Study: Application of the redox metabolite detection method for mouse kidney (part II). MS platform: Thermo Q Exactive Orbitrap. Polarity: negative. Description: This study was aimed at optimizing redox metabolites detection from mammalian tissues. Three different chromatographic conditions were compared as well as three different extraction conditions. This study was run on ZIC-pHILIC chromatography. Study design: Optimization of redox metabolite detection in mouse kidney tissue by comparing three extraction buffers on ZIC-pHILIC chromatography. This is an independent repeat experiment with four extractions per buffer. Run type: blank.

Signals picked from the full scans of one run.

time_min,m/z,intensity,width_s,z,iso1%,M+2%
0.33,355.140,1.4e5,7,-,-,-
0.33,391.118,1.1e5,4,-,-,-
0.33,431.030,1.0e5,6,-,-,-
0.33,244.985,1.0e5,10,-,-,-
0.33,334.166,9.9e4,6,-,-,-
0.33,310.973,9.7e4,4,-,-,-
0.33,221.118,9.5e4,3,-,-,-
0.35,309.173,1.9e5,4,-,-,-
0.35,170.028,1.8e5,10,-,-,-
0.35,317.124,1.8e5,4,-,-,-
0.35,335.150,1.5e5,4,-,-,-
0.35,173.118,1.3e5,6,-,-,-
0.35,444.198,1.2e5,10,-,-,-
0.35,250.152,1.1e5,4,-,-,-
0.35,225.149,1.1e5,9,-,-,-
0.35,126.056,1.1e5,6,-,-,-
0.35,257.102,1.0e5,4,-,-,-
0.35,368.171,1.0e5,4,-,-,-
0.35,309.182,9.8e4,6,-,-,-
0.35,430.223,9.2e4,6,-,-,-
0.35,238.073,9.1e4,3,-,-,-
0.35,279.134,8.5e4,4,-,-,-
0.35,274.156,8.3e4,4,-,-,-
0.35,330.191,7.8e4,4,-,-,-
0.35,249.124,7.6e4,4,-,-,-
0.35,251.103,7.5e4,6,-,-,-
0.35,293.103,7.2e4,4,-,-,-
0.35,354.156,7.2e4,6,-,-,-
0.35,486.232,7.1e4,6,-,-,-
0.35,390.192,6.7e4,7,-,-,-
0.37,327.120,7.1e4,13,-,-,-
0.37,292.167,6.7e4,4,-,-,-
0.40,131.035,4.5e5,31,-,-,-
0.40,145.123,3.0e5,99,-,-,-
0.40,141.056,2.7e5,19,-,-,-
0.40,96.970,2.7e5,7,-,-,-
0.40,108.082,1.8e5,20,-,-,-
0.40,236.174,1.7e5,4,-,-,-
0.40,296.114,1.4e5,7,-,-,-
0.40,307.146,1.1e5,4,-,-,-
0.40,366.179,9.9e4,4,-,-,-
0.40,233.118,9.4e4,9,-,-,-
0.42,103.040,3.2e5,29,-,-,-
0.42,166.061,2.8e5,9,-,-,-
0.42,252.124,1.9e5,6,-,-,-
0.42,234.158,1.8e5,4,-,-,-
0.42,476.214,1.6e5,4,-,-,-
0.42,307.130,1.5e5,4,-,-,-
0.42,169.053,1.4e5,6,-,-,-
0.42,164.035,1.3e5,6,-,-,-
0.42,300.158,1.2e5,6,-,-,-
0.42,228.087,1.2e5,4,-,-,-
0.42,399.204,1.2e5,4,-,-,-
0.42,247.097,1.2e5,4,-,-,-
0.42,249.611,1.2e5,4,-,-,-
0.42,262.135,1.2e5,6,-,-,-
0.42,295.145,1.2e5,10,-,-,-
0.42,411.178,1.2e5,4,-,-,-
0.42,265.119,1.2e5,3,-,-,-
0.42,410.965,9.4e4,3,-,-,-
0.42,290.103,9.0e4,6,-,-,-
0.42,237.026,8.5e4,4,-,-,-
0.42,331.000,8.5e4,4,-,-,-
0.45,223.134,2.8e5,4,-,-,-
0.45,125.900,2.7e5,15,-,-,-
0.45,206.592,2.7e5,7,-,-,-
0.45,168.067,2.3e5,10,-,-,-
0.45,240.113,1.9e5,4,-,-,-
0.45,255.123,1.8e5,4,-,-,-
0.45,196.061,1.7e5,12,-,-,-
0.45,176.080,1.4e5,9,-,-,-
0.45,319.140,1.4e5,4,-,-,-
0.45,227.129,1.2e5,7,-,-,-
0.45,311.295,1.2e5,3,-,-,-
0.45,340.203,1.0e5,6,-,-,-
0.45,391.118,1.0e5,7,-,-,-
0.45,287.113,9.6e4,4,-,-,-
0.45,323.150,9.5e4,4,-,-,-
0.45,274.156,8.8e4,6,-,-,-
0.45,222.077,8.5e4,7,-,-,-
0.47,291.135,1.3e5,6,-,-,-
0.47,253.108,8.5e4,7,-,-,-
0.47,159.894,3.6e5,9,-,-,-
0.47,167.054,3.3e5,15,-,-,-
0.47,155.071,3.3e5,20,-,-,-
0.47,196.984,2.4e5,12,-,-,-
0.47,262.152,2.2e5,10,-,-,-
0.47,402.192,1.9e5,4,-,-,-
0.47,258.098,1.7e5,6,-,-,-
0.47,248.054,1.7e5,4,-,-,-
0.47,328.140,1.6e5,6,-,-,-
0.47,417.180,1.6e5,4,-,-,-
0.47,258.134,1.6e5,9,-,-,-
0.47,308.150,1.5e5,4,-,-,-
0.47,312.172,1.4e5,7,-,-,-
0.47,279.134,1.3e5,4,-,-,-
0.47,309.181,1.2e5,3,-,-,-
0.47,257.102,1.2e5,4,-,-,-
0.47,271.082,1.1e5,6,-,-,-
0.47,257.129,1.1e5,7,-,-,-
0.47,245.122,1.1e5,6,-,-,-
0.47,388.177,1.1e5,4,-,-,-
0.47,243.106,1.1e5,13,-,-,-
0.47,242.147,1.0e5,4,-,-,-
0.47,339.136,9.9e4,3,-,-,-
0.47,285.153,9.8e4,4,-,-,-
0.47,350.160,9.6e4,4,-,-,-
0.47,444.199,9.5e4,6,-,-,-
0.47,279.142,9.3e4,6,-,-,-
0.47,284.114,9.3e4,6,-,-,-
0.47,340.139,9.0e4,4,-,-,-
0.47,329.124,8.8e4,4,-,-,-
0.47,344.135,8.0e4,4,-,-,-
0.49,315.144,8.5e4,6,-,-,-
0.49,432.218,3.3e5,24,-,-,-
0.49,185.118,2.2e5,19,-,-,-
0.49,252.616,1.9e5,4,-,-,-
0.49,426.168,1.4e5,6,-,-,-
0.49,259.082,1.4e5,10,-,-,-
0.49,294.179,1.4e5,4,-,-,-
0.49,262.136,1.4e5,6,-,-,-
0.49,280.236,1.3e5,12,-,-,-
0.49,348.161,1.1e5,4,-,-,-
0.49,274.145,1.1e5,4,-,-,-
0.49,243.123,1.1e5,6,-,-,-
0.49,332.176,1.0e5,3,-,-,-
0.49,237.871,1.0e5,3,-,-,-
0.49,257.239,9.4e4,4,-,-,-
0.52,155.108,4.5e5,65,-,-,-
0.52,356.171,2.7e5,16,-,-,-
0.52,105.056,2.3e5,19,-,-,-
0.52,264.124,2.1e5,4,-,-,-
0.52,141.075,2.1e5,33,-,-,-
0.52,235.109,2.1e5,15,-,-,-
0.52,181.062,2.0e5,7,-,-,-
0.52,332.270,1.8e5,13,-,-,-
0.52,154.015,1.8e5,6,-,-,-
0.52,265.163,1.8e5,6,-,-,-
0.52,313.165,1.5e5,6,-,-,-
0.52,72.993,1.4e5,6,-,-,-
0.52,180.030,1.4e5,6,-,-,-
0.52,285.134,1.4e5,6,-,-,-
0.52,331.140,1.4e5,6,-,-,-
0.52,277.155,1.2e5,7,-,-,-
0.52,328.175,1.1e5,4,-,-,-
0.52,301.148,1.1e5,10,-,-,-
0.52,393.177,9.9e4,6,-,-,-
0.52,344.170,9.9e4,4,-,-,-
0.52,275.139,9.3e4,4,-,-,-
0.52,265.119,8.9e4,3,-,-,-
0.52,332.150,8.8e4,4,-,-,-
0.52,461.240,8.8e4,3,-,-,-
0.52,413.208,8.7e4,4,-,-,-
0.52,299.152,7.8e4,6,-,-,-
0.54,309.145,4.1e5,44,-,-,-
0.54,167.053,3.4e5,7,-,-,-
0.54,88.040,3.3e5,9,-,-,-
0.54,205.160,2.2e5,20,-,-,-
0.54,153.092,2.1e5,13,-,-,-
0.54,263.129,2.0e5,12,-,-,-
0.54,122.033,2.0e5,26,-,-,-
0.54,216.088,1.9e5,12,-,-,-
0.54,131.071,1.7e5,6,-,-,-
0.54,224.060,1.4e5,4,-,-,-
0.54,273.134,1.3e5,4,-,-,-
0.54,324.145,1.2e5,4,-,-,-
0.54,391.160,1.1e5,9,-,-,-
0.54,349.176,1.1e5,7,-,-,-
0.54,236.174,1.1e5,12,-,-,-
0.54,238.073,1.1e5,10,-,-,-
0.54,624.316,1.1e5,4,-,-,-
0.54,485.229,1.0e5,7,-,-,-
0.54,431.030,1.0e5,4,-,-,-
0.54,453.225,9.2e4,4,-,-,-
0.54,408.202,7.6e4,4,-,-,-
0.56,239.104,9.4e4,4,-,-,-
0.57,194.082,2.9e5,17,-,-,-
0.57,144.111,2.8e5,70,-,-,-
0.57,209.082,2.3e5,15,-,-,-
0.57,122.025,1.6e5,6,-,-,-
0.57,333.134,1.5e5,26,-,-,-
0.57,253.144,1.5e5,6,-,-,-
0.57,274.108,1.5e5,3,-,-,-
0.57,199.134,1.4e5,10,-,-,-
0.57,280.119,1.4e5,6,-,-,-
0.57,249.610,1.3e5,6,-,-,-
0.57,261.098,1.3e5,12,-,-,-
0.57,292.166,1.3e5,7,-,-,-
0.57,241.071,1.3e5,9,-,-,-
0.57,325.176,1.2e5,4,-,-,-
0.57,261.125,1.1e5,4,-,-,-
0.57,420.169,1.1e5,13,-,-,-
0.57,313.148,1.0e5,10,-,-,-
0.57,353.171,8.8e4,3,-,-,-
0.57,339.327,8.4e4,6,-,-,-
0.57,290.151,8.0e4,4,-,-,-
0.57,392.173,7.3e4,4,-,-,-
0.59,329.187,4.1e5,83,-,-,-
0.59,255.135,3.7e5,35,-,-,-
0.59,311.114,3.3e5,75,-,-,-
